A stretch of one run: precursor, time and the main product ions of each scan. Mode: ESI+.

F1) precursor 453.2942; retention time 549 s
mz,intensity
133.086,3
144.078,3
177.114,2
333.189,3
369.299,4
370.301,3
377.216,2
450.281,3
450.789,6
453.294,100

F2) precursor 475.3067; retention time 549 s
mz,intensity
133.086,4
177.114,5
282.278,7
333.189,4
377.212,4
472.796,3
473.241,5
473.298,5
473.344,9
475.305,100

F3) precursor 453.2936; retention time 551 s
mz,intensity
133.088,7
289.168,4
333.188,6
369.296,9
370.300,9
371.296,3
377.213,4
450.277,4
451.273,3
453.292,100

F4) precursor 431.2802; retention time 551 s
mz,intensity
277.093,6
282.276,20
311.294,100
312.296,25
428.273,8
428.771,13
429.281,6
429.319,18
431.280,79

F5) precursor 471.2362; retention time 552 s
mz,intensity
142.939,25
177.115,4
195.124,4
377.220,6
391.276,10
471.236,100

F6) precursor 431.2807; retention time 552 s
mz,intensity
144.078,8
233.070,8
282.284,17
311.295,68
312.296,16
325.325,10
428.273,8
428.773,10
429.313,26
431.278,100

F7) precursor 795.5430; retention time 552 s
mz,intensity
133.085,1
795.545,100

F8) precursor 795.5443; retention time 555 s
mz,intensity
795.543,100

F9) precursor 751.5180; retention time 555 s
mz,intensity
751.360,1
751.518,100

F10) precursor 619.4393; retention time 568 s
mz,intensity
619.438,100

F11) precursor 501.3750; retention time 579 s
mz,intensity
499.377,3
501.375,100

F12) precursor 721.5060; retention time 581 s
mz,intensity
687.437,4
721.507,100

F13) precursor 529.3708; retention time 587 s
mz,intensity
527.347,3
529.371,100

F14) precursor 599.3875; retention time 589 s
mz,intensity
133.088,11
144.075,6
166.089,7
177.113,5
188.107,5
333.189,5
377.221,5
599.386,100

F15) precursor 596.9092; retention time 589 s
mz,intensity
133.087,100
166.091,36
177.111,64
188.106,74
265.169,33
289.164,50
377.212,36

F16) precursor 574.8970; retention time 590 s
mz,intensity
133.086,100
144.076,89
166.091,65
177.113,78
188.102,37
221.139,41
289.166,34
333.186,72
525.289,39

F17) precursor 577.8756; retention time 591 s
mz,intensity
144.079,10
166.090,5
177.110,8
333.190,7
377.219,5
575.406,7
577.876,100

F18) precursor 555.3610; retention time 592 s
mz,intensity
133.087,3
144.078,5
166.090,4
177.112,4
333.188,3
377.215,3
421.240,2
555.360,100

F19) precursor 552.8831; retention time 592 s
mz,intensity
102.065,24
131.074,32
133.085,95
144.076,100
177.112,52
211.241,25
221.141,37
331.173,32
333.185,43
377.219,40

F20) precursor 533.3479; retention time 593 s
mz,intensity
133.086,5
144.076,5
166.089,5
177.114,4
289.168,3
333.188,4
377.215,6
421.238,4
531.384,4
533.346,100

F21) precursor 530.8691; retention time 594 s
mz,intensity
133.086,100
144.077,58
166.090,54
177.113,64
188.100,30
221.140,49
333.188,63
377.215,57
507.284,31
525.286,37

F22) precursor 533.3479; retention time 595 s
mz,intensity
133.088,5
144.076,7
166.090,4
177.110,4
188.103,4
333.184,5
377.223,4
441.325,5
531.374,3
533.347,100

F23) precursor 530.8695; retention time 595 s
mz,intensity
133.088,100
144.078,61
177.112,57
210.113,40
221.139,48
333.191,45
421.237,41
525.298,54
529.272,81
529.368,72

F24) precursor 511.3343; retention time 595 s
mz,intensity
133.087,7
144.075,5
166.089,4
177.112,4
221.135,3
333.194,4
377.215,5
413.293,3
508.824,4
511.335,100

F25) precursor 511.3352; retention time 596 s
mz,intensity
133.084,9
144.077,4
177.113,5
188.099,6
331.169,3
333.186,3
419.227,4
455.324,4
511.335,100

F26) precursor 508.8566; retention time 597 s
mz,intensity
133.085,100
144.076,44
177.112,59
188.103,32
333.188,39
377.209,41
421.241,32
427.343,38
465.254,25
481.258,32

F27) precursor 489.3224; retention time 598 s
mz,intensity
133.086,7
144.076,5
166.093,3
177.112,7
221.136,4
333.200,4
377.210,4
481.262,7
487.355,4
489.321,100

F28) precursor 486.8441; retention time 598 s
mz,intensity
131.072,25
133.085,45
144.076,100
177.112,93
178.114,28
221.145,40
333.188,47
377.212,76
481.259,77

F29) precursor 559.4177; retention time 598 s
mz,intensity
558.395,2
559.419,100

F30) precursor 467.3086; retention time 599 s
mz,intensity
133.086,4
144.082,4
177.111,7
377.207,5
377.252,3
464.302,3
467.307,100

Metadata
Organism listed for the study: Homo sapiens
Instrument: maXis
This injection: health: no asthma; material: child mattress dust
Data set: Mattress Dust
